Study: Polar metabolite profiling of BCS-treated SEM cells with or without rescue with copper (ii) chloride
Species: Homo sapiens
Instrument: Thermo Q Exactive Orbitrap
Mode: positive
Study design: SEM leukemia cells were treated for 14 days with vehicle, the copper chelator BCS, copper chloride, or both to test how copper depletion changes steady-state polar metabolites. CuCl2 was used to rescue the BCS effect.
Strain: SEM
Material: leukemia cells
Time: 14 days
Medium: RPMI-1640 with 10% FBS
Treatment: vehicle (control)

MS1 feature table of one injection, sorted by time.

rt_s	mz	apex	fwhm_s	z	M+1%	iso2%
141	184.133	2.1e5	7	-	-	-
141	151.075	2.0e5	16	-	-	-
141	254.108	2.0e5	95	-	-	-
141	187.097	1.8e5	19	-	-	-
141	160.133	1.8e5	63	-	-	-
141	199.097	1.8e5	36	-	-	-
141	253.154	1.7e5	36	-	-	-
141	181.097	1.6e5	30	-	-	-
141	171.102	1.5e5	19	-	-	-
141	156.081	1.4e5	9	-	-	-
141	180.077	1.3e5	10	-	-	-
142	178.097	6.0e5	9	-	-	-
142	133.086	4.4e5	10	-	-	-
142	309.060	2.7e5	13	-	-	-
142	186.112	2.3e5	9	-	-	-
144	194.081	3.0e5	32	-	-	-
144	130.123	1.4e5	30	-	-	-
144	376.058	1.2e5	12	-	-	-
145	142.086	2.0e5	92	-	-	-
145	160.097	1.4e5	94	-	-	-
145	159.157	9.1e4	27	-	-	-
147	234.077	5.9e5	57	-	-	-
147	250.051	1.8e5	51	-	-	-
148	132.102	1.4e5	82	-	-	-
148	186.149	1.1e5	77	-	-	-
148	434.333	1.1e5	63	-	-	-
148	766.529	8.5e4	12	-	-	-
150	197.081	5.4e5	14	-	-	-
150	141.066	3.3e5	18	-	-	-
150	139.123	2.8e5	18	-	-	-
150	218.081	1.5e5	17	-	-	-
150	209.044	1.0e5	9	-	-	-
150	314.146	8.8e4	45	-	-	-
150	161.107	8.4e4	15	-	-	-
150	208.154	7.5e4	6	-	-	-
150	330.008	7.4e4	9	-	-	-
150	866.585	7.4e4	14	-	-	-
153	121.076	3.8e5	17	-	-	-
153	198.053	9.9e4	6	-	-	-
154	124.076	5.4e5	14	-	-	-
154	214.107	2.8e5	20	-	-	-
154	181.061	1.2e5	39	-	-	-
154	160.076	1.0e5	9	-	-	-
156	181.026	4.0e5	12	-	-	-
156	187.054	1.3e5	23	-	-	-
156	175.123	1.2e5	57	-	-	-
156	452.321	1.1e5	69	-	-	-
156	175.148	8.7e4	38	-	-	-
156	151.075	8.1e4	20	-	-	-
157	239.055	6.8e5	14	-	-	-
157	227.055	6.7e5	14	-	-	-
157	270.103	4.9e5	122	-	-	-
157	261.037	4.7e5	12	-	-	-
157	169.133	4.0e5	21	-	-	-
157	277.010	2.7e5	12	-	-	-
157	172.097	2.5e5	24	-	-	-
157	166.050	2.4e5	15	-	-	-
157	297.107	2.3e5	11	-	-	-
157	126.055	1.9e5	14	-	-	-
157	172.054	1.4e5	11	-	-	-
157	183.113	1.3e5	32	-	-	-
157	284.112	1.2e5	9	-	-	-
157	205.097	1.2e5	11	-	-	-
157	342.117	1.2e5	6	-	-	-
157	199.071	1.1e5	33	-	-	-
157	150.074	9.4e4	15	-	-	-
157	182.081	8.6e4	21	-	-	-
157	91.054	8.3e4	63	-	-	-
159	205.191	1.2e5	64	-	-	-
159	215.055	9.7e4	11	-	-	-
159	164.082	8.6e4	42	-	-	-
159	249.037	8.5e4	11	-	-	-
159	297.180	8.5e4	23	-	-	-
159	195.065	8.4e4	11	-	-	-
160	110.060	3.9e5	14	-	-	-
160	140.034	2.4e5	18	-	-	-
160	210.013	1.7e5	23	-	-	-
160	316.176	9.8e4	52	-	-	-
162	116.016	7.7e5	51	-	-	-
162	89.060	6.1e5	17	-	-	-
162	208.016	4.4e5	27	-	-	-
162	162.055	3.9e5	12	-	-	-
162	161.165	3.4e5	108	-	-	-
162	90.091	1.8e5	98	-	-	-
162	174.204	1.2e5	60	-	-	-
162	98.060	1.1e5	12	-	-	-
162	107.070	1.1e5	58	-	-	-
162	172.169	8.3e4	23	-	-	-
163	123.055	6.7e5	15	-	-	-
163	198.076	3.5e5	14	-	-	-
163	127.050	3.1e5	12	-	-	-
163	144.102	9.8e4	42	-	-	-
163	182.045	8.3e4	23	-	-	-
163	354.335	8.1e4	48	-	-	-
163	327.077	7.4e4	8	-	-	-
165	170.045	3.4e5	17	-	-	-
165	437.045	1.4e5	24	-	-	-
165	307.045	1.3e5	21	-	-	-
165	109.076	9.8e4	11	-	-	-
165	229.118	8.2e4	18	-	-	-
